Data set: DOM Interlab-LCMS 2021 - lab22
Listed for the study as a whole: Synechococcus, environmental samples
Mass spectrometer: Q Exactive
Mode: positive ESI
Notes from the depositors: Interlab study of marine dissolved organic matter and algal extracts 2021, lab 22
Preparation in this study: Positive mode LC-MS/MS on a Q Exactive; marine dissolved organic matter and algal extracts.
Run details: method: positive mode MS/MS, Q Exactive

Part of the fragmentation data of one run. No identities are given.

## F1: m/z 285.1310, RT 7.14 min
67.0192 ... 18; 103.1076 ... 17; 111.0810 ... 19; 121.1015 ... 22; 147.0806 ... 23; 147.1333 ... 18; 187.8489 ... 19; 229.0925 ... 23; 239.2117 ... 35; 257.1292 ... 27; 271.1074 ... 28; 285.1312 ... 999

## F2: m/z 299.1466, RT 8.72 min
58.0654 ... 101; 61.8916 ... 37; 109.0650 ... 48; 109.1013 ... 57; 133.1018 ... 39; 185.1330 ... 45; 190.8863 ... 40; 213.1425 ... 78; 242.0011 ... 50; 250.3027 ... 47; 299.1467 ... 999

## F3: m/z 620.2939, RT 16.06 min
167.0190 ... 79; 239.0074 ... 170; 248.9917 ... 201; 267.0021 ... 104; 281.0177 ... 249; 285.0129 ... 80; 305.0176 ... 183; 313.2736 ... 81; 323.0284 ... 83; 333.2483 ... 510; 341.0379 ... 436; 353.2677 ... 72; 359.0490 ... 172; 371.2648 ... 186; 383.2638 ... 212; 519.2458 ... 228; 579.2675 ... 999; 597.2781 ... 261

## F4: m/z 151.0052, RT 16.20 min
68.9521 ... 111; 68.9822 ... 17; 77.9987 ... 134; 82.0137 ... 46; 87.0040 ... 999; 96.0092 ... 99; 100.0243 ... 229; 105.0032 ... 169; 110.0085 ... 29; 110.0200 ... 56; 113.9636 ... 88; 118.0348 ... 164; 118.9841 ... 18; 123.0137 ... 74; 127.9891 ... 21; 128.0191 ... 417; 131.9742 ... 89; 146.0298 ... 182

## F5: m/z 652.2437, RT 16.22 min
164.9847 ... 141; 198.9687 ... 252; 230.9953 ... 165; 233.0111 ... 145; 262.9307 ... 269; 270.9575 ... 73; 275.0209 ... 46; 280.9413 ... 49; 298.9521 ... 335; 312.9673 ... 105; 313.2735 ... 999; 329.1775 ... 233; 336.9672 ... 181; 347.1875 ... 71; 354.9782 ... 194; 372.9880 ... 703; 385.2038 ... 130; 611.2189 ... 539

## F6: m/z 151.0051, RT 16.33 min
68.9521 ... 232; 68.9821 ... 34; 77.9987 ... 133; 82.0137 ... 77; 87.0039 ... 999; 96.0091 ... 122; 100.0242 ... 362; 105.0032 ... 274; 110.0086 ... 59; 110.0199 ... 54; 113.9635 ... 88; 118.0347 ... 286; 118.9837 ... 39; 123.0137 ... 129; 127.9890 ... 54; 128.0191 ... 659; 131.9741 ... 80; 146.0297 ... 250

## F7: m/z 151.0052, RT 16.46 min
68.9521 ... 364; 68.9821 ... 56; 77.9987 ... 117; 82.0137 ... 98; 86.9926 ... 133; 87.0040 ... 999; 96.0092 ... 82; 100.0243 ... 551; 105.0032 ... 390; 110.0086 ... 96; 113.9636 ... 76; 118.0348 ... 360; 118.9839 ... 55; 123.0137 ... 166; 127.9892 ... 70; 128.0191 ... 979; 131.9741 ... 81; 146.0297 ... 410

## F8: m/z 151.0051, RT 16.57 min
68.9521 ... 405; 68.9822 ... 50; 77.9987 ... 72; 82.0137 ... 115; 86.9927 ... 184; 87.0040 ... 751; 96.0093 ... 138; 100.0243 ... 607; 105.0032 ... 462; 110.0086 ... 109; 113.9637 ... 70; 118.0348 ... 452; 118.9839 ... 61; 123.0138 ... 173; 127.9891 ... 67; 128.0191 ... 999; 131.9743 ... 73; 146.0298 ... 449

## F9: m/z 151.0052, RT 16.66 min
68.9521 ... 426; 77.9987 ... 99; 82.0137 ... 127; 86.9927 ... 172; 87.0040 ... 681; 89.0597 ... 52; 96.0092 ... 53; 100.0243 ... 571; 105.0033 ... 390; 110.0087 ... 102; 113.9637 ... 43; 118.0348 ... 393; 118.9837 ... 72; 123.0137 ... 183; 127.9890 ... 88; 128.0192 ... 999; 131.9742 ... 44; 146.0298 ... 395

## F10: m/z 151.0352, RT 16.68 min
68.9521 ... 481; 68.9822 ... 57; 77.9987 ... 66; 82.0137 ... 113; 86.9926 ... 152; 87.0040 ... 591; 96.0092 ... 68; 100.0243 ... 612; 105.0032 ... 453; 110.0087 ... 102; 118.0348 ... 394; 118.9839 ... 65; 123.0138 ... 185; 127.9891 ... 78; 128.0192 ... 999; 131.9740 ... 49; 146.0298 ... 462; 151.0350 ... 67

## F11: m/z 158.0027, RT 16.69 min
56.9651 ... 54; 57.0701 ... 13; 58.0655 ... 11; 74.9376 ... 17; 78.9970 ... 81; 92.9481 ... 17; 97.0075 ... 404; 102.0913 ... 63; 106.9918 ... 292; 111.9683 ... 15; 112.0754 ... 15; 113.0596 ... 17; 116.9673 ... 12; 125.0024 ... 999; 130.0082 ... 14; 136.1342 ... 11; 148.0184 ... 73

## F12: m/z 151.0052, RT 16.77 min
68.9521 ... 441; 68.9822 ... 49; 77.9987 ... 38; 82.0137 ... 101; 86.9927 ... 142; 87.0040 ... 420; 89.0596 ... 39; 96.0093 ... 40; 100.0243 ... 523; 105.0033 ... 438; 110.0086 ... 73; 118.0348 ... 360; 118.9838 ... 77; 123.0138 ... 183; 127.9891 ... 86; 128.0192 ... 999; 131.9742 ... 40; 146.0298 ... 368

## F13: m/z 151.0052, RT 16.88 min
68.9521 ... 429; 68.9822 ... 50; 77.9988 ... 46; 82.0137 ... 111; 86.9926 ... 177; 87.0040 ... 283; 89.0596 ... 41; 96.0094 ... 36; 100.0243 ... 583; 105.0032 ... 464; 110.0086 ... 95; 118.0348 ... 436; 118.9839 ... 72; 123.0137 ... 183; 127.9892 ... 59; 128.0191 ... 999; 131.9743 ... 32; 146.0297 ... 421

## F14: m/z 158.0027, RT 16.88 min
56.9651 ... 52; 78.9969 ... 66; 92.9481 ... 10; 97.0075 ... 345; 102.0914 ... 45; 106.9918 ... 243; 115.9642 ... 15; 120.0236 ... 18; 125.0024 ... 999; 134.9726 ... 14; 134.9777 ... 10; 148.0185 ... 35

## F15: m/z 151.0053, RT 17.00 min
68.9521 ... 399; 68.9821 ... 45; 77.9987 ... 27; 82.0137 ... 114; 86.9926 ... 143; 87.0040 ... 213; 89.0596 ... 47; 100.0243 ... 543; 105.0032 ... 432; 109.0647 ... 29; 110.0086 ... 74; 118.0348 ... 405; 118.9838 ... 76; 123.0138 ... 169; 123.0804 ... 46; 127.9891 ... 57; 128.0191 ... 999; 146.0297 ... 407
